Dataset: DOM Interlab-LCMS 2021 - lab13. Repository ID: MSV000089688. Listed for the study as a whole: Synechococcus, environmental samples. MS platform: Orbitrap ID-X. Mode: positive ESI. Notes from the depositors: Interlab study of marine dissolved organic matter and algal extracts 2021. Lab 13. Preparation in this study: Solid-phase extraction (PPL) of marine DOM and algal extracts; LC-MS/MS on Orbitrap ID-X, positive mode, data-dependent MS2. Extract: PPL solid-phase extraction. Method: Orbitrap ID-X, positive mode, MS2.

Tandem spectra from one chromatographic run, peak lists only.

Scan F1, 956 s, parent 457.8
mass	int
457.8	100
457.8	4
457.7	6
308.6	7
228.1	2
225.4	2
213.0	3
173.5	36
127.5	2
115.8	2
111.1	3
83.4	3

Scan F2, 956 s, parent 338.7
mass	int
338.7	100
321.6	32
303.6	18
285.1	5
173.5	17
152.1	3
135.3	15
114.2	9
111.2	13
111.2	9
109.2	13
101.2	9
97.2	21
95.2	12
85.2	9
83.2	36
81.2	16
71.9	3
71.2	18
69.1	29

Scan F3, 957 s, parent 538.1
mass	int
538.1	27
310.6	1
300.6	6
299.6	27
283.6	22
282.6	100
281.6	30
254.5	2

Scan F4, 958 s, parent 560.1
mass	int
358.5	24
346.3	14
228.2	14
227.4	16
195.3	51
173.5	100
173.5	82
152.7	13
142.8	16
141.5	12
137.1	12
133.2	15
132.4	13
118.0	13
116.9	12
115.2	12
101.3	14
89.1	35

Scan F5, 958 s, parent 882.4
mass	int
882.4	100
631.8	10
625.9	11
584.8	24
583.8	47
555.2	10
505.0	11
499.5	10
478.0	9
309.6	43
188.8	9
173.6	9
173.5	35
173.5	14
160.1	7
157.4	7
150.4	8
146.8	8
139.1	8
121.5	6
114.6	6
111.0	6
108.6	5
107.3	5
103.5	5
102.5	5
96.0	4
94.9	4
93.1	4
93.1	4
92.6	4

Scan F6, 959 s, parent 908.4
mass	int
841.3	100
840.3	58
820.4	4
584.8	15
583.8	25
551.0	4
386.0	4
380.0	3
329.4	3
313.6	5
312.3	4
296.5	4
248.3	4
215.9	3
207.3	3
198.7	3
193.5	3
188.5	3
173.5	24
173.5	20
141.7	3
140.3	3
137.9	3
109.2	3
109.0	2
107.1	2
105.4	2
103.1	2
101.8	2
98.5	2
97.2	2
93.5	2

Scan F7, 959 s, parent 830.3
mass	int
815.3	50
814.3	34
607.1	23
606.1	44
605.1	15
589.1	52
588.0	69
543.1	11
507.9	11
400.1	10
381.7	11
373.5	11
355.4	33
313.6	12
282.3	12
268.8	10
225.2	10
218.2	9
208.6	11
204.7	10
197.4	10
173.5	100
173.5	20
173.0	10
163.6	8
137.4	9
135.6	7
109.2	7
107.8	7
107.0	9
103.0	6
95.4	6
92.3	6

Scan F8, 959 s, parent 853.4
mass	int
853.3	14
847.0	5
819.3	5
597.8	8
593.1	100
592.1	98
584.8	7
583.8	40
416.3	4
354.6	15
353.6	26
339.6	8
329.4	4
327.6	8
325.3	4
314.6	19
313.6	59
295.0	4
279.5	12
251.5	15
239.5	8
230.2	5
192.8	5
185.9	4
183.3	35
173.5	12
173.5	46
169.3	8
167.1	3
160.0	4
137.3	6
132.9	4
99.0	2
95.2	8
94.9	3

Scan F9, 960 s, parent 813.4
mass	int
588.0	8
553.1	26
552.1	46
540.8	9
539.8	18
466.7	1
465.7	6
331.6	3
314.6	28
313.6	100
298.6	2
257.5	2
240.5	1
239.5	7
191.2	2
173.5	8
137.3	1
123.2	1
109.2	2
97.2	1
95.2	4

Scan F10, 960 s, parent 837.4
mass	int
772.7	2
583.8	100
579.1	12
579.1	7
578.1	12
578.1	5
576.4	2
565.9	3
564.4	2
540.8	4
539.8	4
535.7	2
481.8	2
465.7	2
345.2	2
340.6	7
339.6	23
339.6	4
329.4	9
328.2	2
315.6	2
314.6	14
313.6	35
301.5	4
289.3	2
271.3	8
265.5	3
239.5	3
227.2	2
173.5	10
173.5	7
135.3	2
109.2	2
95.2	3
93.4	5
93.4	4

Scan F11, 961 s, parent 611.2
mass	int
567.1	55
566.1	100
566.1	4
555.9	4
539.1	4
538.1	7
420.4	4
419.4	4
356.4	31
355.4	17
336.4	3
328.7	5
327.7	35
311.6	14
310.6	86
309.6	36
300.6	9
300.4	6
299.6	48
299.4	6
290.2	4
286.3	3
285.3	7
283.6	19
283.5	5
282.6	87
281.6	33
239.3	7
221.3	5
214.0	3
207.3	3
173.5	4
147.1	3
146.8	3
91.1	6
81.7	3

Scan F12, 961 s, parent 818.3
mass	int
818.5	3
818.3	35
628.2	2
593.1	78
593.0	2
592.1	100
592.0	2
580.9	4
579.9	12
563.5	2
396.6	2
356.7	1
355.5	2
354.6	5
353.6	22
335.6	2
313.6	3
288.1	2
231.2	2
220.8	1
183.0	1
173.5	1
173.5	2
152.3	1
149.4	1
149.2	1
147.1	1
146.9	2
146.8	1
146.8	2
141.7	1
132.7	1
132.0	1
120.0	1
118.8	1
116.6	1
